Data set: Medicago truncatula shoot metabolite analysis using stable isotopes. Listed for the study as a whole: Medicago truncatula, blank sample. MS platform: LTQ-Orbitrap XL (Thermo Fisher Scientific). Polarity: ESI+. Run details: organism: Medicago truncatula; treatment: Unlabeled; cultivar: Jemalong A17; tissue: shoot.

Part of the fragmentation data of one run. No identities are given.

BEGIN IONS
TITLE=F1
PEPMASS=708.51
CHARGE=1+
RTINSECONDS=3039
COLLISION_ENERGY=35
607.40 11
663.39 100
664.35 13
END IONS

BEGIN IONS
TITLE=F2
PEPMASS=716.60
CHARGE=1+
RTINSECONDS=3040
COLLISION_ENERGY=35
491.53 2
575.55 24
635.70 5
653.44 100
END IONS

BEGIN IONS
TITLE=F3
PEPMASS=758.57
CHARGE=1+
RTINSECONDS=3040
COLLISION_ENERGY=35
477.31 2
599.70 16
600.52 100
601.53 22
645.40 3
669.45 3
679.46 2
694.73 3
712.44 4
713.26 3
END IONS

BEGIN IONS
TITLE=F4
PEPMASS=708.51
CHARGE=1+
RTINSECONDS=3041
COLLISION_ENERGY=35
607.37 11
608.37 3
663.39 100
664.40 22
END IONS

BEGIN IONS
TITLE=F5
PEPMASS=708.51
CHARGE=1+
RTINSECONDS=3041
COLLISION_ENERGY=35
607.40 11
608.38 7
663.37 100
664.39 56
END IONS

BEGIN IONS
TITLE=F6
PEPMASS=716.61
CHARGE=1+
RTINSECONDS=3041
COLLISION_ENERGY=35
575.49 34
635.63 6
653.48 100
END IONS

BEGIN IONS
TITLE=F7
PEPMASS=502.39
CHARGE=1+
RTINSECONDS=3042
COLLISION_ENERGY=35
175.15 9
193.19 25
265.24 9
439.20 10
457.27 100
END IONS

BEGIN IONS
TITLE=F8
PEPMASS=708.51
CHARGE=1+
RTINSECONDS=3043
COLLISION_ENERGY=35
607.34 14
608.44 4
663.35 100
664.42 26
END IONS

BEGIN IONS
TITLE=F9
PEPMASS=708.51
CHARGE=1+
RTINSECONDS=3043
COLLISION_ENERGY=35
607.33 10
663.38 100
664.34 9
END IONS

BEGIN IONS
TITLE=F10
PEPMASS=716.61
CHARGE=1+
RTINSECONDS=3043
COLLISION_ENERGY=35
575.57 24
635.54 5
653.45 100
END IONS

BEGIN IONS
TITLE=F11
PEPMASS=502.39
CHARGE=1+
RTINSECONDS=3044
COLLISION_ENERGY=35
175.20 9
193.25 23
265.37 9
439.27 12
457.23 100
END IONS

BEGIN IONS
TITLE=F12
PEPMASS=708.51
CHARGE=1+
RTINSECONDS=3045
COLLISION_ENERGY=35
607.35 11
608.47 4
663.37 100
664.46 22
END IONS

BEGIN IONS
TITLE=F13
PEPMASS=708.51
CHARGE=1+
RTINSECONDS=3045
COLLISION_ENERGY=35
607.38 11
608.45 8
663.37 100
664.36 58
END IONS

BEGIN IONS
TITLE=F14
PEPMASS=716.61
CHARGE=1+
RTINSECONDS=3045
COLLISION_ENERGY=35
575.56 21
635.58 6
653.45 100
END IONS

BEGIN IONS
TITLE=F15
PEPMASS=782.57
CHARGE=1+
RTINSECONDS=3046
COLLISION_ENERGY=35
499.98 3
502.46 7
520.50 9
525.76 4
529.05 3
584.87 3
585.71 3
598.55 10
599.51 8
607.81 3
718.51 5
719.39 3
722.46 100
723.43 30
763.33 4
764.06 6
764.80 4
767.43 6
END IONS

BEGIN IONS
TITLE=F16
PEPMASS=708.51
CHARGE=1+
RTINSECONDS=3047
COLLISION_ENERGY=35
607.41 13
608.42 4
663.40 100
664.47 26
END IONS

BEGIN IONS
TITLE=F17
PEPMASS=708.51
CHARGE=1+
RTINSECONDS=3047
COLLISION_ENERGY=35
607.34 10
663.34 100
664.38 9
END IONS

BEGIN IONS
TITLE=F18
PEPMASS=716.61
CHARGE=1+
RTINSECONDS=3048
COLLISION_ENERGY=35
575.56 28
635.68 5
653.42 100
END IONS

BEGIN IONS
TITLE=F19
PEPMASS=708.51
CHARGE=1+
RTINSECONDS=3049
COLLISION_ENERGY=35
607.28 11
608.37 4
663.38 100
664.39 26
END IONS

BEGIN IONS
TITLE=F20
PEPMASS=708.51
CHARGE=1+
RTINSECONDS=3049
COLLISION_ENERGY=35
607.40 13
608.37 10
663.44 100
664.39 81
END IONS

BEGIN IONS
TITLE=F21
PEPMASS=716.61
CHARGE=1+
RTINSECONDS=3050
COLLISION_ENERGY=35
575.57 21
635.52 5
653.39 100
END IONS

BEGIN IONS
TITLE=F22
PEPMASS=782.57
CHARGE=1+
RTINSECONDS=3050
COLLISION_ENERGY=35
499.54 8
502.50 8
550.52 7
576.69 9
585.56 7
598.78 18
599.53 14
607.70 10
641.47 9
718.43 9
719.38 18
721.81 15
722.53 100
723.57 56
736.05 7
736.84 8
764.60 29
767.21 10
END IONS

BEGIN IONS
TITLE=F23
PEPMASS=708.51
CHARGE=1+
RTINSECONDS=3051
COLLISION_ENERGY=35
607.35 12
608.35 2
663.37 100
664.42 18
END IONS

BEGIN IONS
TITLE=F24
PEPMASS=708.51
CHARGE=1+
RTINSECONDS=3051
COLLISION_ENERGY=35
607.36 10
663.37 100
664.36 11
END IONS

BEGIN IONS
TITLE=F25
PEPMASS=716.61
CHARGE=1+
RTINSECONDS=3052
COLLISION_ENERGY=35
575.52 22
635.75 5
653.49 100
END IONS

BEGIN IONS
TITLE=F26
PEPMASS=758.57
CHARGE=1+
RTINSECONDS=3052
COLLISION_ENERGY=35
477.31 5
600.47 100
601.60 20
694.46 2
695.53 3
712.23 2
713.23 2
END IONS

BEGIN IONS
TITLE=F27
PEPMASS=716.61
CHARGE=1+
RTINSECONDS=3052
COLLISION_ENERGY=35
437.36 2
461.42 6
491.36 3
575.02 3
575.66 10
576.61 9
635.63 4
636.62 2
653.50 100
654.53 43
END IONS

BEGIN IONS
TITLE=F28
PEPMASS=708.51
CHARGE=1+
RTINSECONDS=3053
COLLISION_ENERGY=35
607.38 12
608.42 4
663.34 100
664.37 26
END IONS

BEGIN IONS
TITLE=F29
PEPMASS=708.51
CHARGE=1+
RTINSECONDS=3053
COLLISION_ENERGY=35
607.36 12
608.39 8
663.40 100
664.37 60
END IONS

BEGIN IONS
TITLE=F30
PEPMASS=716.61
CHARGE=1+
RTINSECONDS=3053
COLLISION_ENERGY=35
575.55 18
635.53 5
653.44 100
END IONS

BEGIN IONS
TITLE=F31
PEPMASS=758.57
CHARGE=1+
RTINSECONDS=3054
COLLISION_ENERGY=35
599.69 17
600.53 100
601.56 20
695.47 2
712.13 3
712.97 4
END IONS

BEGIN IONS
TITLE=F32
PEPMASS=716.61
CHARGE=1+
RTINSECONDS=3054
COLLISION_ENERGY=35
461.36 5
575.48 10
576.54 8
635.62 3
636.63 2
653.49 100
654.50 38
END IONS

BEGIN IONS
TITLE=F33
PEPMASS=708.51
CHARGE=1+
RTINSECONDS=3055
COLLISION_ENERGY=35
607.33 12
608.34 3
663.33 100
664.37 23
END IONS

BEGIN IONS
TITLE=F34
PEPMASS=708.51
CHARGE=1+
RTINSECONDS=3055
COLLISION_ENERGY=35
607.35 9
663.40 100
664.38 17
END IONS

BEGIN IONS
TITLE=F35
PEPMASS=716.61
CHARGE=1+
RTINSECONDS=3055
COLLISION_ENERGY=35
575.56 17
635.72 6
653.42 100
END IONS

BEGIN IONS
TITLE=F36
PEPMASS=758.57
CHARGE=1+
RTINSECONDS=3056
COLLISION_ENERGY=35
477.25 3
599.77 19
600.59 100
601.62 19
695.47 2
712.38 2
713.34 2
END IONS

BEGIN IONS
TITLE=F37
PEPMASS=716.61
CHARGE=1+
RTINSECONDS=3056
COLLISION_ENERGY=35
461.37 4
575.55 10
576.54 4
635.60 4
653.52 100
654.49 17
END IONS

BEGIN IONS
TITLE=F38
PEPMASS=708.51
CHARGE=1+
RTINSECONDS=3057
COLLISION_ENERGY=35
607.37 12
608.40 2
663.36 100
664.37 16
END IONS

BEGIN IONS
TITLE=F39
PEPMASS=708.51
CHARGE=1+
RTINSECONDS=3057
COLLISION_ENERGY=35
607.35 11
608.40 3
663.33 100
664.36 20
END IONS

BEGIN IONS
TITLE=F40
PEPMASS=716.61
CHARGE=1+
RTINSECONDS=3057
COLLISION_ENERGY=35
575.54 19
635.61 5
653.43 100
END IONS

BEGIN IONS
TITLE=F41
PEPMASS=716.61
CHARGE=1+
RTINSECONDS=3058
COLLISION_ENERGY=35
461.42 4
575.54 13
576.65 3
635.61 4
653.44 100
654.48 13
END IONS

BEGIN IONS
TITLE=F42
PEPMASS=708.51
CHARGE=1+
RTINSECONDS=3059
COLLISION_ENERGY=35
607.35 13
608.32 4
663.37 100
664.40 25
END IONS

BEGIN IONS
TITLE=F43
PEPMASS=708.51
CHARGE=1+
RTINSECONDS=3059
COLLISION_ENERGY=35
607.39 10
608.41 6
663.41 100
664.39 46
END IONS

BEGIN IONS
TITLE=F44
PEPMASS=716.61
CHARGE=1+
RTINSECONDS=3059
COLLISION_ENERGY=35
575.51 16
635.61 5
653.46 100
END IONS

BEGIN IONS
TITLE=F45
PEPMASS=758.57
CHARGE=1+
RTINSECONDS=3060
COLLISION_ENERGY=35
477.36 2
599.65 18
600.55 100
601.53 18
694.52 2
712.31 4
END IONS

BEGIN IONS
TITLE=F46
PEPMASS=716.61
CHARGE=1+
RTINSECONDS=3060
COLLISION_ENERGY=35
461.39 5
575.05 2
575.65 9
576.55 7
635.61 4
636.63 2
653.51 100
654.50 37
END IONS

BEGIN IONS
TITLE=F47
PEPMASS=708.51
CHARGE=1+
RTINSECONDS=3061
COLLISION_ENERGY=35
607.36 13
608.37 5
663.33 100
664.36 28
END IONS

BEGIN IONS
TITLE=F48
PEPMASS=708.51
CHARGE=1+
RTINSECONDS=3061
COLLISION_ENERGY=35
607.35 10
663.34 100
664.34 8
END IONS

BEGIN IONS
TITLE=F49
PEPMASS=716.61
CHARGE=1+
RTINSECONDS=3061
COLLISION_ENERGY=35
575.57 16
635.57 5
653.47 100
END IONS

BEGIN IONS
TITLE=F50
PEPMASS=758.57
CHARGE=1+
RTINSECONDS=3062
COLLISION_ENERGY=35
477.35 3
599.82 23
600.56 100
601.59 24
694.41 2
695.54 3
712.34 4
739.65 3
END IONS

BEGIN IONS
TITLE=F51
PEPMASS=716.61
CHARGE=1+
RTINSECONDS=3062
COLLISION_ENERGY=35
461.47 4
575.57 9
576.57 6
635.56 3
653.44 100
654.49 26
END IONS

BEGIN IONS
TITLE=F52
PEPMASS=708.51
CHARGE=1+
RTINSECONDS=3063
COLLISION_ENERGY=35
607.33 12
608.39 4
663.31 100
664.34 27
END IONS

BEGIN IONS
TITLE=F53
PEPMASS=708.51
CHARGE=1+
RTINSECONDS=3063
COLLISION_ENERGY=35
607.33 10
663.35 100
664.37 13
END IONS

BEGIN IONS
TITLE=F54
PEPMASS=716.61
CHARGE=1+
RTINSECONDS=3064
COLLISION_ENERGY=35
575.56 21
635.75 4
653.44 100
END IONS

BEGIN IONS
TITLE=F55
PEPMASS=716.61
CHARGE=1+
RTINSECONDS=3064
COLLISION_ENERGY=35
461.49 3
575.54 12
576.53 6
635.55 3
653.47 100
654.59 33
END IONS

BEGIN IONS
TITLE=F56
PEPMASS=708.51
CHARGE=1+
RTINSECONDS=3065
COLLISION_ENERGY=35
607.34 13
608.34 4
663.39 100
664.37 26
END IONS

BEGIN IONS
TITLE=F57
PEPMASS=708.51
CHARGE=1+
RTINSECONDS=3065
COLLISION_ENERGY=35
607.38 11
608.47 4
663.39 100
664.38 35
END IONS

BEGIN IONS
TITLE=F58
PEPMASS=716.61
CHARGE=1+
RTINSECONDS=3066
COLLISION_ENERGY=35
575.55 17
635.58 5
652.90 9
653.53 100
END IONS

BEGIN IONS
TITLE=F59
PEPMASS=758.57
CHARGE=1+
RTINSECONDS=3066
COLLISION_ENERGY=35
477.38 3
478.50 3
599.01 2
599.85 26
600.56 100
601.60 20
645.53 3
694.40 2
695.52 2
712.11 4
713.17 3
739.56 4
END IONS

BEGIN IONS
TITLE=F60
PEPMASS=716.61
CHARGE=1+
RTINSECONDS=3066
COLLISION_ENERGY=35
461.28 4
575.54 11
576.55 7
635.54 4
653.48 100
654.56 29
END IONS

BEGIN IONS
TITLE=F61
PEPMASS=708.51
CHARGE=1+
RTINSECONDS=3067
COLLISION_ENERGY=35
607.33 10
608.47 4
663.39 100
664.39 23
END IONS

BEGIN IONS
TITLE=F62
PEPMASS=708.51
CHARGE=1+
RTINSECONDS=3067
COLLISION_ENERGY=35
607.35 10
608.36 4
663.41 100
664.38 26
END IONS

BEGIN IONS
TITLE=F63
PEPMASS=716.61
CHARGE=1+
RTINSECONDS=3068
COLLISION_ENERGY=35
575.55 14
635.51 4
653.44 100
END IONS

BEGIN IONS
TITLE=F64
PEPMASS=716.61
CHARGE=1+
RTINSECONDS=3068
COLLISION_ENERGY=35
461.29 5
575.57 7
576.62 5
635.60 4
653.47 100
654.52 34
END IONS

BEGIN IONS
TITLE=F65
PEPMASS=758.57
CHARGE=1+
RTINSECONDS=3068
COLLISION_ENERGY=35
477.32 3
478.37 2
599.52 10
600.56 100
601.54 21
645.46 2
695.35 3
712.51 3
END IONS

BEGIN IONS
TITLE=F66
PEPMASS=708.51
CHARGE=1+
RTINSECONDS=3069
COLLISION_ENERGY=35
607.35 13
608.50 3
663.36 100
664.40 25
END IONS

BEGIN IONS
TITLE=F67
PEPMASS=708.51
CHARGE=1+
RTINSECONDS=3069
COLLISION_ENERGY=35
607.36 11
608.34 7
663.36 100
664.39 59
END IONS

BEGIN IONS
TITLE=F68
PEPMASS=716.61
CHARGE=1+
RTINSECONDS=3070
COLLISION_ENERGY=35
575.54 13
635.59 5
653.44 100
END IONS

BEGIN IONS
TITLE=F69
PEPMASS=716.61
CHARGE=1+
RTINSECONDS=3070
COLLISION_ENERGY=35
341.40 2
461.41 4
575.60 9
576.58 3
635.55 5
653.47 100
654.49 15
END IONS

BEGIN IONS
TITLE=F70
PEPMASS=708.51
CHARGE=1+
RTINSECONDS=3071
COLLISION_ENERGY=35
607.38 11
608.45 4
663.35 100
664.37 26
END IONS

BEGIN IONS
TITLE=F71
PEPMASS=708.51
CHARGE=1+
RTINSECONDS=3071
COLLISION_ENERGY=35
607.34 11
663.32 100
664.43 10
END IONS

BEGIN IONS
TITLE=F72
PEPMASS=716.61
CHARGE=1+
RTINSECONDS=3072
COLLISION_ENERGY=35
575.54 12
635.53 5
653.46 100
END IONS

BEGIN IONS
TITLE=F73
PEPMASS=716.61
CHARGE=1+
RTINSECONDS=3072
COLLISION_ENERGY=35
461.32 6
575.46 8
576.56 6
635.54 4
636.70 3
653.51 100
654.53 39
END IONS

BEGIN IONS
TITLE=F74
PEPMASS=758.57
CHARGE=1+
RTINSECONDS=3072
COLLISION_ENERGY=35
599.66 21
600.52 100
601.64 21
694.44 2
712.30 3
739.59 2
END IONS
